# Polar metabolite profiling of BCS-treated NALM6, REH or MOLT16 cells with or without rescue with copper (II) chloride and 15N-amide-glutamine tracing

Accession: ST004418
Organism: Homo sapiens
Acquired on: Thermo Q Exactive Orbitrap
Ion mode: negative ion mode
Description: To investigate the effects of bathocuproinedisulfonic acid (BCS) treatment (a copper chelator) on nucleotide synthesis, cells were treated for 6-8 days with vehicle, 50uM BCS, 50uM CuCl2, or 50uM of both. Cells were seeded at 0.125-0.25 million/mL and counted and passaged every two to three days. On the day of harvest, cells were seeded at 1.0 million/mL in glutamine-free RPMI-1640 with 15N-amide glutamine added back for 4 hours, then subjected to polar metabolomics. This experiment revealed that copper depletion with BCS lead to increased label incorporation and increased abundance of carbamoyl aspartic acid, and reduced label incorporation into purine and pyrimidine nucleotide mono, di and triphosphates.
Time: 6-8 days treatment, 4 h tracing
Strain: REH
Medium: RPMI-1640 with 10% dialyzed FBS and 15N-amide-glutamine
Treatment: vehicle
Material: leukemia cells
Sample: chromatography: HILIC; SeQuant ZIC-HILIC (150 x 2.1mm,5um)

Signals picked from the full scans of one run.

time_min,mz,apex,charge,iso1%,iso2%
19.16,661.450,2.5e5,-,-,-
19.16,101.990,2.3e5,-,-,-
19.16,417.862,2.2e5,-,-,-
19.16,83.726,1.8e5,-,-,-
19.16,254.929,1.7e5,-,-,-
19.16,154.949,1.7e5,-,-,-
19.16,498.820,1.6e5,-,-,-
19.16,228.910,1.5e5,-,-,-
19.16,403.877,1.5e5,-,-,-
19.18,335.062,1.7e5,-,-,-
19.19,228.921,9.5e5,-,-,-
19.19,190.945,8.1e5,-,-,-
19.19,228.917,3.8e5,-,-,-
19.19,898.708,2.3e5,-,-,-
19.19,402.372,2.1e5,-,-,-
19.19,401.084,1.8e5,-,-,-
19.19,720.767,1.7e5,-,-,-
19.19,295.040,1.6e5,-,-,-
19.21,228.923,7.9e5,-,-,-
19.21,134.975,5.6e5,-,-,-
19.21,163.017,3.8e5,-,-,-
19.21,966.012,3.0e5,-,-,-
19.21,229.026,2.9e5,-,-,-
19.21,388.888,2.1e5,-,-,-
19.21,228.952,2.0e5,-,-,-
19.21,162.975,1.9e5,-,-,-
19.21,334.870,1.8e5,-,-,-
19.21,76.200,1.5e5,-,-,-
19.23,182.990,2.1e5,-,-,-
19.26,188.930,3.9e5,-,-,-
19.28,162.907,2.9e5,-,-,-
19.28,266.930,2.8e5,-,-,-
19.28,103.414,1.5e5,-,-,-
19.28,122.933,1.5e5,-,-,-
19.31,188.932,3.0e5,-,-,-
19.31,438.866,1.8e5,-,-,-
19.31,333.899,1.6e5,-,-,-
19.33,124.003,3.7e5,-,-,-
19.33,122.975,2.2e5,-,-,-
19.33,895.704,1.9e5,-,-,-
19.33,246.931,1.8e5,-,-,-
19.38,979.343,2.6e5,-,-,-
19.38,803.070,1.9e5,-,-,-
19.38,951.689,1.6e5,-,-,-
19.40,124.003,2.9e5,-,-,-
19.40,163.017,1.9e5,-,-,-
19.40,898.207,1.9e5,-,-,-
19.40,896.038,1.7e5,-,-,-
19.43,860.382,1.6e5,-,-,-
19.45,162.969,2.9e5,-,-,-
19.48,200.959,2.3e5,-,-,-
19.48,878.707,1.8e5,-,-,-
19.48,843.382,1.7e5,-,-,-
19.53,726.749,3.0e5,-,-,-
19.53,799.727,2.1e5,1,40,-
19.53,724.087,1.8e5,-,-,-
19.53,852.713,1.8e5,-,-,-
19.55,640.781,3.6e5,1,17,-
19.55,620.785,3.7e5,1,15,-
19.55,693.763,3.6e5,1,24,-
19.55,746.746,3.2e5,-,-,-
19.55,779.731,2.7e5,-,-,-
19.55,567.802,2.2e5,1,14,-
19.55,587.799,2.1e5,1,16,-
19.55,832.714,2.0e5,-,-,-
19.55,885.696,1.9e5,-,-,-
19.57,673.767,3.5e5,-,-,-
19.58,408.856,6.3e5,1,11,-
19.58,840.701,4.4e5,-,-,-
19.58,734.736,3.6e5,-,-,-
19.58,946.665,2.8e5,-,-,-
19.58,701.750,2.1e5,-,-,-
19.58,787.718,1.5e5,-,-,-
19.60,355.874,4.6e5,1,10,-
19.60,562.800,2.7e5,1,10,12
19.60,416.843,1.8e6,1,5,5
19.60,628.772,5.4e5,1,12,9
19.60,375.870,5.1e5,1,9,-
19.60,522.807,4.9e5,1,7,8
19.60,681.754,2.8e5,1,19,-
19.60,648.768,2.3e5,1,23,-
19.60,595.786,1.8e5,1,28,-
19.60,962.640,1.8e5,-,-,-
19.60,575.790,1.8e5,-,-,-
19.62,456.836,7.6e5,1,6,-
19.62,689.741,1.9e5,1,23,-
19.62,656.755,1.7e5,1,41,-
19.63,350.871,1.7e6,1,3,7
19.63,856.675,2.6e5,-,-,-
19.63,750.710,2.3e5,-,-,-
19.63,636.759,1.9e5,1,32,-
19.63,603.773,1.9e5,1,39,-
19.63,284.899,1.6e5,-,-,-
19.63,383.857,1.6e5,1,21,-
19.65,310.878,2.4e6,1,4,6
19.65,644.746,3.2e5,1,16,14
19.65,697.728,1.5e5,1,35,-
19.65,363.861,3.0e5,1,17,-
19.65,578.774,2.2e5,1,7,20
19.65,872.649,1.8e5,-,-,-
